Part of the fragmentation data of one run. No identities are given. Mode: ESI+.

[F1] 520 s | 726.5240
                 mz  Relative intensity
           184.0742                 100
           337.2735                  32
           338.2726                   6
           339.2875                  11
           361.2723                   8

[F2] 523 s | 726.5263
                 mz  Relative intensity
           184.0734                 100
           337.2722                  24
           338.2763                   5
           339.2883                   9
           361.2713                  10
           363.2864                   3
           392.2864                   3

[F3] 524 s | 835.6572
                 mz  Relative intensity
            86.1002                   5
           125.0003                   4
           146.9769                   5
           146.9924                   4
           184.0745                 100
           186.0788                   5
           262.0504                   4
           265.2574                   4
           315.2166                   4
           361.2676                  13
           389.2999                   5
           533.4202                   4
           542.2617                   5
           575.5385                   4
           576.4995                   6
           577.5250                  15
           651.5281                  12
           652.5466                   5
           652.5966                   8
           653.5470                   7
           695.6135                   5
           747.4841                   4
           748.4869                   4
           749.5042                   4
           777.5485                   5
           832.6169                   4
           833.5967                   7
           835.6692                   5

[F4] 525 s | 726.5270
                 mz  Relative intensity
           146.9824                   4
           184.0738                 100
           337.2733                  27
           338.2807                   5
           339.2885                  10
           361.2710                   9
           363.2908                   4
           364.2606                   4
           392.2944                   4

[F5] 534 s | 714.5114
                 mz  Relative intensity
           109.0992                   3
           146.9828                   6
           167.1733                   3
           184.0733                 100
           185.0777                   7
           293.2875                   5
           338.2670                   4
           339.2899                  15
           378.2720                   3
           529.4150                   3
           573.4894                   5
           575.5068                  15
           576.5009                   7
           577.5162                   6

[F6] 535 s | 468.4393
                 mz  Relative intensity
            95.0827                   5
           102.0922                   5
           103.0953                   4
           123.1177                   6
           124.1117                   3
           151.1499                   5
           163.0045                   3
           184.1671                   7
           294.3082                   4
           295.3240                   4
           311.2897                  63
           312.3005                  23
           328.3190                  23
           368.3511                 100
           368.4117                   7
           369.3531                  45
           370.3602                   9
           405.8113                   3
           413.3717                   4
           450.4262                   3
           450.4644                   5
           468.4376                  66

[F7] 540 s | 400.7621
                 mz  Relative intensity
            95.0871                   8
           136.1199                   9
           143.0073                   9
           145.1019                   9
           170.0125                   8
           170.0527                   7
           184.0754                 100
           196.0400                  10
           197.0450                  11
           199.9469                   7
           219.0322                   8
           227.0087                   9
           227.0375                   8
           252.0855                  14
           253.9671                   7
           264.2653                  19
           266.0679                   8
           280.0958                  10
           282.1259                  10
           293.1534                   8
           294.1631                  11
           304.1470                   8
           307.9919                  10
           320.1370                   9
           365.3202                   7
           372.9287                   9
           381.4036                   7
           388.2108                   7

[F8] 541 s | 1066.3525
                 mz  Relative intensity
           184.0732                  42
           185.0821                   7
           403.2288                   9
           511.3816                   6
           566.5461                   7
           584.5557                  17
           703.5701                 100
           704.5794                  41
           705.5808                  32
           725.5513                  57
           726.1839                   9
           726.5566                  26
           727.5569                  16
           734.5660                   9
           756.5586                   6
           759.5707                   5
           768.5717                   5
           778.5953                   6
           827.5156                   7
          1063.7946                   5
          1064.5417                   5

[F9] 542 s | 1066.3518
                 mz  Relative intensity
           184.0748                  44
           185.0859                   9
           186.0767                  10
           371.1105                   6
           584.5503                  11
           584.5802                  21
           605.5615                   7
           666.4836                   7
           703.5028                   6
           703.5737                 100
           703.9258                   6
           704.5777                  51
           705.5836                  28
           707.5899                   5
           725.5560                  82
           726.5631                  22
           727.5694                  13
           729.5917                   7
           740.6000                   9
           752.5543                   9
           753.5159                   8
           778.5524                   9
           780.5473                   9
           809.5912                   7
           823.6169                   7
           981.4118                   8

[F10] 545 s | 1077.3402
                 mz  Relative intensity
           343.2846                   6
           515.3625                   5
           703.5716                  17
           704.5754                  11
           705.5849                   5
           706.5982                   8
           725.5538                 100
           726.5598                  31
           727.5515                   8
           728.5038                   4
           741.5745                   4
           746.5697                   4
           757.5620                   8
           779.5370                   5
           795.3906                   5
           805.5533                   4
           813.5514                   5
           822.5613                   4

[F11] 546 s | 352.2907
                 mz  Relative intensity
           125.0005                   3
           184.0745                 100
           185.0762                   6
           256.2639                   4
           264.2680                  71
           265.2729                  12

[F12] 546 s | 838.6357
                 mz  Relative intensity
            93.0724                   8
           107.0904                   7
           146.9843                  11
           184.0726                 100
           185.0782                   7
           186.0772                   7
           189.0876                   5
           197.1579                   5
           207.9906                   5
           361.2799                  10
           381.0423                   6
           385.2750                   6
           398.2736                   7
           420.1074                   7
           512.4022                   6
           577.5233                   5
           651.5280                   7
           654.5682                   8
           655.5679                   5
           662.6509                   5
           698.6137                   5
           721.5944                   5
           778.5892                   8
           834.6077                   6
           835.7004                   5
           836.6174                  11
           836.6855                   6
           838.6339                   5

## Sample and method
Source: Homo sapiens
Acquired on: maXis
Method: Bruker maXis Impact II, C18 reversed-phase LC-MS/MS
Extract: ethyl acetate and methanol
Clinical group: cystic fibrosis
Material: sputum
Project: Longitudinal CF Sputum Samples
MassIVE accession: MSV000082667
